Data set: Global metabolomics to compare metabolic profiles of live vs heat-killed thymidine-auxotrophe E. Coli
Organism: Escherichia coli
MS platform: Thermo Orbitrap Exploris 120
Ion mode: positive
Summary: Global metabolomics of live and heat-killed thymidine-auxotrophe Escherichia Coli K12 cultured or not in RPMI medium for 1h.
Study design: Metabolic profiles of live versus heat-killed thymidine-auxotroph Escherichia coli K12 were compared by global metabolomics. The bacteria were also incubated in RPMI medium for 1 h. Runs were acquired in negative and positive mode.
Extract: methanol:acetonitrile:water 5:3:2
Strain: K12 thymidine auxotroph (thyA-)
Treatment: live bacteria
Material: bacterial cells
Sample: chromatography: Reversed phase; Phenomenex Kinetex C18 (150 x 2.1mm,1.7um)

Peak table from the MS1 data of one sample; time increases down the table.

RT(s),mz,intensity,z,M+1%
119,228.204,3.9e4,-,-
119,119.029,3.4e4,-,-
119,163.112,2.9e5,-,-
119,227.164,6.4e4,-,-
119,209.154,6.2e4,-,-
119,364.269,4.9e4,-,-
119,398.328,4.8e4,-,-
119,346.259,3.8e4,-,-
119,230.248,5.0e5,1,14
119,442.337,8.3e4,-,-
119,410.238,5.0e4,-,-
119,415.194,4.1e4,-,-
120,277.128,1.5e5,-,-
120,421.144,6.8e4,-,-
120,235.114,3.8e4,-,-
120,383.204,3.4e4,-,-
120,295.227,9.4e5,1,18
120,299.110,3.3e5,1,14
120,213.600,2.0e5,2,23
120,322.186,1.2e5,-,-
120,234.114,1.2e5,-,-
120,426.194,1.0e5,1,25
120,443.126,7.2e4,-,-
120,185.117,5.1e4,-,-
120,453.155,5.0e4,-,-
120,350.217,4.6e4,-,-
120,376.306,4.4e4,-,-
120,214.601,4.3e4,-,-
120,203.091,3.6e4,-,-
120,157.049,3.3e4,-,-
120,313.237,4.5e5,1,22
120,375.212,1.2e5,1,26
120,385.167,8.5e4,-,-
120,348.274,6.5e4,-,-
120,277.216,6.4e4,-,-
120,411.189,6.1e4,-,-
120,426.171,5.9e4,-,-
120,369.263,5.5e4,-,-
120,110.024,5.5e4,-,-
120,195.138,5.4e4,-,-
120,211.133,3.8e4,-,-
120,443.241,3.3e4,-,-
120,405.285,6.3e5,1,23
120,397.324,1.9e5,-,-
120,327.141,9.3e4,-,-
120,155.143,6.6e4,-,-
120,335.219,6.5e4,-,-
120,318.300,6.3e4,-,-
120,155.107,3.8e4,-,-
120,133.033,3.3e4,-,-
121,302.305,2.5e5,1,21
121,297.242,6.4e4,-,-
121,241.216,4.7e4,-,-
121,341.157,4.0e4,-,-
121,225.185,3.9e4,-,-
121,85.076,1.5e5,-,-
121,124.087,1.1e5,-,-
121,272.258,9.3e4,-,-
121,385.183,6.8e4,-,-
121,140.082,6.3e4,-,-
121,430.840,4.0e4,-,-
121,309.131,3.6e4,-,-
121,281.208,3.4e4,-,-
121,393.298,4.4e5,1,23
121,261.110,1.5e5,1,16
121,270.316,7.2e4,-,-
122,250.178,5.9e5,1,15
122,228.196,5.3e5,1,15
122,362.853,4.6e4,-,-
122,374.326,9.0e4,-,-
122,351.214,6.5e4,-,-
122,500.379,3.6e4,-,-
123,213.146,7.0e5,1,11
123,191.164,7.6e4,-,-
123,112.018,9.9e5,-,-
123,99.512,4.0e5,-,-
123,223.064,6.2e4,-,-
123,432.238,8.5e5,1,27
123,387.180,8.0e5,1,24
123,404.207,7.3e5,1,22
123,163.112,4.6e5,1,10
123,425.136,3.5e5,1,23
123,455.218,1.4e5,1,24
123,527.287,4.2e4,-,-
123,279.093,7.2e5,1,19
123,301.075,2.4e5,1,18
123,616.177,9.5e4,-,-
123,342.102,4.0e4,-,-
124,85.076,1.8e5,-,-
124,203.201,8.0e4,-,-
124,115.050,4.6e4,-,-
124,210.185,4.4e4,-,-
124,295.227,6.6e5,1,18
124,304.300,2.5e5,1,26
124,375.212,2.1e5,1,20
124,385.167,1.3e5,1,18
124,716.523,9.0e4,-,-
124,192.138,7.8e4,-,-
124,213.600,6.8e4,-,-
124,277.216,6.7e4,-,-
124,337.235,6.0e4,-,-
124,443.126,5.5e4,-,-
124,151.075,5.5e4,-,-
124,443.199,5.4e4,-,-
124,348.274,4.0e4,-,-
124,376.306,3.9e4,-,-
124,369.204,3.8e4,-,-
124,569.145,3.5e4,-,-
124,546.488,9.1e5,1,40
124,313.237,4.6e5,1,19
124,411.188,1.1e5,1,23
124,433.171,8.4e4,-,-
124,511.187,5.8e4,-,-
124,617.180,4.0e4,-,-
124,294.866,5.8e4,-,-
124,335.306,4.6e4,1,30
124,419.241,3.8e4,-,-
124,265.177,3.8e4,-,-
124,333.204,3.4e4,-,-
125,371.327,2.9e5,1,24
125,393.308,5.8e4,-,-
125,273.242,3.6e4,-,-
125,243.195,3.6e4,-,-
125,279.156,5.7e4,-,-
125,225.149,4.1e4,-,-
125,531.241,4.4e4,-,-
126,258.279,1.0e5,1,20
126,311.185,6.0e4,-,-
126,299.183,5.5e4,-,-
126,98.512,1.2e6,-,-
126,327.008,1.6e5,-,-
126,329.005,1.4e5,-,-
126,90.008,5.3e4,-,-
126,168.080,3.8e4,-,-
126,331.002,3.7e4,-,-
126,99.014,5.1e4,-,-
126,209.154,4.5e4,-,-
126,690.507,3.9e5,-,-
126,393.286,2.8e5,1,20
126,398.241,1.5e5,-,-
126,298.347,1.1e5,1,25
126,376.260,8.9e4,1,25
126,421.317,6.8e4,-,-
127,457.205,1.2e5,1,23
127,235.133,4.7e4,-,-
127,426.262,4.4e4,-,-
127,271.188,4.2e4,-,-
127,692.514,4.2e4,-,-
127,249.206,3.4e4,-,-
127,437.194,6.0e5,1,24
127,460.269,2.7e5,1,26
127,415.212,2.2e5,1,30
127,453.167,6.9e4,-,-
127,483.249,6.2e4,-,-
127,357.165,5.1e4,-,-
127,549.380,3.5e4,2,69
127,99.512,2.7e5,-,-
127,474.259,1.7e5,1,23
127,295.190,7.5e4,-,-
127,496.241,7.3e4,1,26
127,527.367,6.7e4,2,60
127,383.259,4.1e4,-,-
128,452.277,6.7e5,1,24
128,505.353,1.1e5,2,54
128,321.240,4.4e4,-,-
128,381.243,3.5e4,-,-
128,483.340,1.6e5,2,53
128,263.081,1.8e5,1,16
128,284.056,1.2e5,-,-
128,201.185,7.9e4,-,-
128,378.212,6.3e4,-,-
128,485.818,5.6e4,2,43
128,461.327,2.1e5,2,54
128,463.805,7.6e4,2,60
129,402.358,4.6e5,1,23
129,439.314,2.3e5,2,43
129,441.792,7.8e4,2,56
129,413.287,5.4e4,1,22
129,179.107,3.1e5,1,9
129,417.301,1.6e5,2,51
129,419.778,7.4e4,2,57
129,816.569,6.4e4,1,39
129,772.542,1.1e5,1,48
129,397.765,5.4e4,2,36
129,250.119,4.5e4,-,-
129,395.288,4.1e4,2,46
130,728.516,1.5e5,1,45
130,383.168,5.9e4,-,-
130,212.201,5.5e4,-,-
130,733.471,3.6e4,-,-
130,684.490,1.7e5,1,47
130,689.445,3.7e4,1,48
130,112.018,7.6e5,-,-
130,640.463,2.0e5,1,37
130,332.331,1.8e5,1,26
130,645.419,4.5e4,1,36
131,596.437,1.9e5,1,34
131,601.393,5.0e4,1,38
131,557.366,5.0e4,1,26
131,552.411,1.8e5,1,33
